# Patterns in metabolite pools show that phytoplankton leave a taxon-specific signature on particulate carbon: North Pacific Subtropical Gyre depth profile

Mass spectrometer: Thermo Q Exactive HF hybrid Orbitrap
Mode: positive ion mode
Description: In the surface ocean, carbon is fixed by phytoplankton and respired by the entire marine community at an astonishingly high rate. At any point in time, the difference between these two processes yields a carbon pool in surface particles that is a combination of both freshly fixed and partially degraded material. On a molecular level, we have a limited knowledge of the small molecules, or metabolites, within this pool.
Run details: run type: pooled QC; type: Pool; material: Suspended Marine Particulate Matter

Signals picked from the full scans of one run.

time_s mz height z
44 280.993 5.8e5 -
44 190.108 5.2e5 -
44 242.000 4.0e5 -
44 170.069 3.7e5 -
44 168.565 3.0e5 -
44 239.967 2.6e5 -
44 180.045 2.6e5 -
44 124.038 2.0e5 -
44 102.533 1.9e5 -
44 282.991 1.7e5 -
45 168.016 6.4e5 -
45 215.016 6.1e5 -
45 148.061 5.7e5 -
45 236.998 4.7e5 -
45 271.163 4.3e5 -
45 121.032 3.3e5 -
45 209.043 3.1e5 -
45 123.049 2.7e5 -
45 258.981 2.7e5 -
45 269.106 2.4e5 -
45 191.074 2.0e5 -
45 174.113 1.8e5 -
45 120.033 1.7e5 -
45 347.145 3.9e5 -
45 209.085 3.5e5 -
45 149.063 3.4e5 -
45 145.061 3.4e5 -
45 123.115 2.8e5 -
45 287.897 1.9e5 -
45 186.113 1.7e5 -
45 418.732 1.7e5 -
45 241.904 1.6e5 -
45 430.758 1.5e5 -
45 438.729 1.3e5 -
45 270.965 5.6e5 -
45 134.081 4.6e5 -
45 289.140 3.9e5 -
45 130.087 3.6e5 -
45 272.962 2.7e5 -
45 273.916 2.4e5 -
45 278.901 2.3e5 -
45 120.988 2.2e5 -
45 291.069 2.1e5 -
45 187.108 2.1e5 -
45 358.776 2.1e5 -
45 207.171 2.1e5 -
45 130.602 2.0e5 -
45 246.853 1.7e5 -
45 247.949 1.7e5 -
45 290.848 1.6e5 -
46 372.739 4.2e5 -
46 312.783 4.1e5 -
46 206.139 3.4e5 -
46 374.736 3.1e5 -
46 360.773 2.8e5 -
46 162.076 2.8e5 -
46 304.811 2.4e5 -
46 432.695 2.4e5 -
46 336.860 1.6e5 -
46 488.656 1.3e5 -
46 120.066 4.3e5 -
46 217.894 3.9e5 -
46 120.102 3.6e5 -
46 145.097 3.0e5 -
46 290.788 2.8e5 -
46 135.003 2.4e5 -
46 231.875 2.2e5 -
46 370.742 2.1e5 -
46 224.876 1.9e5 -
46 282.835 1.9e5 -
46 173.916 1.7e5 -
46 291.831 1.7e5 -
46 185.041 1.4e5 -
46 157.939 1.3e5 -
46 91.028 1.2e5 -
46 394.819 1.2e5 -
46 161.092 1.2e5 -
46 478.688 1.1e5 -
46 304.829 1.1e5 -
46 366.722 9.4e4 -
46 152.141 4.5e5 -
46 174.014 4.2e5 -
46 187.060 4.1e5 -
46 239.052 3.9e5 -
46 350.744 3.6e5 -
46 148.097 3.0e5 -
46 101.108 2.9e5 -
46 234.827 2.7e5 -
46 273.856 2.6e5 -
46 231.971 2.5e5 -
46 430.697 2.4e5 -
46 268.872 2.4e5 -
46 233.872 2.2e5 -
46 277.850 2.1e5 -
46 348.747 1.8e5 -
46 191.054 1.5e5 -
46 318.792 1.5e5 -
46 233.969 1.5e5 -
46 376.733 1.5e5 -
46 318.774 1.3e5 -
46 321.846 1.3e5 -
46 289.834 1.2e5 -
46 190.848 1.2e5 -
46 192.881 1.2e5 -
47 329.135 6.6e5 -
47 222.879 5.3e5 -
47 292.785 5.2e5 -
47 291.105 4.1e5 -
47 316.777 3.9e5 -
47 294.782 3.9e5 -
47 198.965 3.8e5 -
47 215.897 3.4e5 -
47 275.853 3.3e5 -
47 280.838 3.3e5 -
47 352.741 3.2e5 -
47 300.817 3.0e5 -
47 251.940 3.0e5 -
47 232.830 2.3e5 -
47 95.546 2.3e5 -
47 362.770 2.3e5 -
47 248.953 2.1e5 -
47 218.139 2.1e5 -
47 338.797 1.8e5 -
47 223.064 1.8e5 -
47 308.763 1.7e5 -
47 158.081 1.7e5 -
47 340.794 1.6e5 -
47 354.738 1.6e5 -
47 260.815 1.6e5 -
47 219.892 1.5e5 -
47 236.824 1.5e5 -
47 304.914 1.5e5 -
47 174.871 1.5e5 -
47 420.729 1.4e5 -
47 412.697 1.4e5 -
47 296.780 1.2e5 -
47 398.753 1.2e5 -
47 250.804 1.2e5 -
47 333.130 1.2e5 -
47 175.913 1.1e5 -
47 306.766 1.1e5 -
47 272.795 1.0e5 -
47 183.034 4.4e5 -
47 166.053 4.2e5 -
47 114.559 4.2e5 -
47 148.043 4.1e5 -
47 200.962 3.0e5 -
47 131.118 2.4e5 -
47 143.118 2.2e5 -
47 154.098 2.0e5 -
47 410.700 1.9e5 -
47 186.028 1.7e5 -
47 408.703 1.6e5 -
47 216.940 1.6e5 -
47 526.617 1.4e5 -
47 92.071 1.2e5 -
47 174.527 1.1e5 -
47 466.662 1.0e5 -
47 269.125 6.5e5 -
47 135.066 5.6e5 -
47 262.050 4.7e5 -
47 133.097 4.3e5 -
47 156.113 3.5e5 -
47 147.113 3.4e5 -
47 262.933 3.2e5 -
47 213.124 3.0e5 -
47 104.031 2.8e5 -
47 122.072 2.6e5 -
47 98.061 2.5e5 -
47 219.134 2.4e5 -
47 116.082 2.3e5 -
47 149.092 2.0e5 -
47 158.129 1.9e5 -
47 303.155 1.9e5 -
47 176.868 1.8e5 -
47 140.118 1.6e5 -
47 302.917 1.4e5 -
47 105.066 1.3e5 -
47 91.045 1.2e5 -
47 142.134 1.1e5 -
47 296.047 1.1e5 -
47 95.061 1.1e5 -
47 310.760 1.1e5 -
47 270.869 1.0e5 -
47 113.108 4.4e5 -
47 298.097 4.4e5 -
47 200.076 3.5e5 -
47 260.197 2.3e5 -
47 111.558 2.1e5 -
47 273.095 1.9e5 -
47 286.942 1.7e5 -
47 166.084 1.7e5 -
47 212.053 1.5e5 -
47 289.894 1.5e5 -
47 175.949 1.3e5 -
47 194.879 1.2e5 -
47 159.560 1.1e5 -
47 162.002 9.2e4 -
47 119.988 8.4e4 -
48 156.984 6.1e5 -
48 399.145 5.3e5 -
48 127.087 4.7e5 -
48 260.936 4.6e5 -
48 198.011 4.3e5 -
48 136.001 4.2e5 -
48 120.981 3.5e5 -
48 176.033 3.5e5 -
48 323.091 3.4e5 -
48 145.035 3.1e5 -
48 171.006 2.5e5 -
48 193.065 2.3e5 -
48 214.943 1.9e5 -
48 174.995 1.8e5 -
48 137.998 1.7e5 -
48 158.093 1.6e5 -
48 200.008 1.5e5 -
48 185.031 1.4e5 -
48 177.058 1.4e5 -
48 178.030 1.3e5 -
48 339.069 1.2e5 -
48 177.946 1.1e5 -
48 244.093 5.0e5 -
48 392.035 4.7e5 -
48 237.032 3.6e5 -
48 145.109 3.1e5 -
48 208.653 2.9e5 -
48 234.539 2.7e5 -
48 142.007 2.7e5 -
48 208.530 2.4e5 -
48 169.978 2.2e5 -
48 166.086 2.2e5 -
48 454.979 2.1e5 -
48 421.031 2.0e5 -
48 443.013 1.6e5 -
48 266.075 1.5e5 -
48 354.089 1.2e5 -
48 158.118 5.4e5 -
48 138.103 2.2e5 -
48 206.037 1.6e5 -
49 230.085 6.4e5 -
49 107.071 5.7e5 -
49 187.060 5.0e5 -
49 136.062 4.0e5 -
49 197.041 3.7e5 -
49 170.027 3.2e5 -
49 259.148 3.1e5 -
49 141.047 3.0e5 -
49 109.077 2.5e5 -
49 94.066 2.4e5 -
49 125.071 2.0e5 -
49 126.067 1.9e5 -
49 173.045 1.8e5 -
49 115.076 1.5e5 -
49 97.040 1.2e5 -
49 96.081 7.0e4 -
49 141.066 5.3e5 -
49 247.129 5.3e5 -
49 199.988 2.4e5 -
49 171.993 2.1e5 -
49 193.090 1.8e5 -
49 137.082 1.4e5 -
49 165.051 1.0e5 -
49 112.095 6.9e4 -
50 161.063 4.4e5 -
50 180.575 2.3e5 -
50 246.011 1.0e5 -
50 180.895 7.6e4 -
50 189.005 6.7e5 -
50 167.023 6.0e5 -
50 223.057 5.1e5 -
50 204.066 4.5e5 -
50 186.055 4.5e5 -
50 202.033 4.0e5 -
50 243.059 2.9e5 -
50 181.072 2.9e5 -
50 246.964 2.8e5 -
50 244.014 2.7e5 -
50 191.034 2.0e5 -
50 200.040 2.0e5 -
50 224.982 1.8e5 -
50 139.098 1.8e5 -
50 239.034 1.6e5 -
50 213.983 1.4e5 -
50 239.989 1.2e5 -
50 165.114 1.1e5 -
50 300.036 1.0e5 -
50 244.024 1.0e5 -
50 177.051 8.6e4 -
50 101.053 8.5e4 -
50 96.045 3.1e5 -
50 228.035 3.0e5 -
50 184.980 2.5e5 -
50 198.008 1.6e5 -
50 182.030 1.6e5 -
50 304.922 1.3e5 -
50 187.009 1.1e5 -
50 205.020 9.7e4 -
50 194.118 9.1e4 -
50 260.161 8.6e4 -
50 155.093 7.5e4 -
51 127.039 6.0e5 -
51 130.098 5.1e5 -
51 142.939 4.8e5 -
51 123.055 2.2e5 -
51 150.103 1.2e5 -
51 115.051 2.9e5 -
51 215.016 2.1e5 -
51 229.958 2.1e5 -
51 112.087 1.8e5 -
51 236.998 1.3e5 -
51 196.108 1.1e5 -
51 169.145 1.0e5 -
51 181.109 7.4e4 -
51 102.067 7.2e4 -
51 129.066 6.5e5 -
51 119.082 6.3e5 -
51 140.082 5.5e5 -
51 142.098 4.5e5 -
51 347.145 4.5e5 -
51 114.067 4.1e5 -
51 100.087 3.6e5 -
51 170.093 1.5e5 -
51 172.108 1.5e5 -
51 167.129 1.5e5 -
51 166.046 1.3e5 -
51 156.077 1.3e5 -
51 133.983 1.3e5 -
51 129.988 9.4e4 -
51 130.061 8.9e4 -
51 254.884 5.9e4 -
51 313.911 5.6e4 -
51 221.942 5.3e4 -
52 245.936 1.0e5 -
52 316.978 8.2e4 -
52 177.946 6.4e4 -
52 92.035 6.0e4 -
52 147.031 1.0e5 -
52 158.101 6.5e4 -
52 312.843 5.0e4 -
52 113.097 5.9e4 -
52 270.929 5.8e4 -
52 272.866 4.7e4 -
53 369.051 3.2e5 -
53 391.033 1.8e5 -
53 127.112 8.5e4 -
53 364.066 8.1e4 -
53 221.008 5.9e4 -
53 195.088 1.9e5 -
53 144.605 1.6e5 -
53 101.097 9.0e4 -
53 161.096 8.7e4 -
53 168.102 8.0e4 -
53 114.074 6.3e4 -
53 209.154 4.4e4 -
53 152.071 5.9e5 -
53 212.074 5.0e5 -
53 195.025 4.8e5 1
53 392.288 3.7e5 -
53 156.949 3.0e5 -
53 134.967 2.9e5 -
53 211.003 1.1e5 -
53 148.028 1.0e5 -
53 150.028 9.5e4 -
53 189.124 7.4e4 -
53 143.070 6.9e4 -
53 207.069 6.8e4 -
53 118.972 6.4e4 -
53 249.185 6.3e4 -
53 214.907 5.2e4 -
53 221.986 5.0e4 -
53 217.107 4.6e4 -
53 273.127 4.5e4 -
53 134.064 4.5e4 -
53 197.154 4.3e4 -
54 219.048 3.5e5 -
54 105.004 3.4e5 -
54 102.971 2.7e5 -
54 182.136 2.3e5 -
54 199.170 2.2e5 -
54 215.087 2.0e5 -
54 150.078 1.8e5 -
54 97.065 1.3e5 -
54 109.102 1.3e5 -
54 222.656 1.2e5 -
54 155.107 1.1e5 -
54 111.117 1.1e5 -
54 185.154 9.4e4 -
54 111.081 8.3e4 -
54 123.014 7.3e4 -
54 248.051 7.0e4 -
54 448.351 6.2e4 -
54 180.002 6.1e4 -
54 169.086 5.8e4 -
54 183.102 4.4e4 -
54 307.084 5.5e5 -
54 133.099 5.2e5 -
54 332.076 4.0e5 -
54 190.144 3.9e5 -
54 172.133 2.8e5 -
54 172.088 2.4e5 -
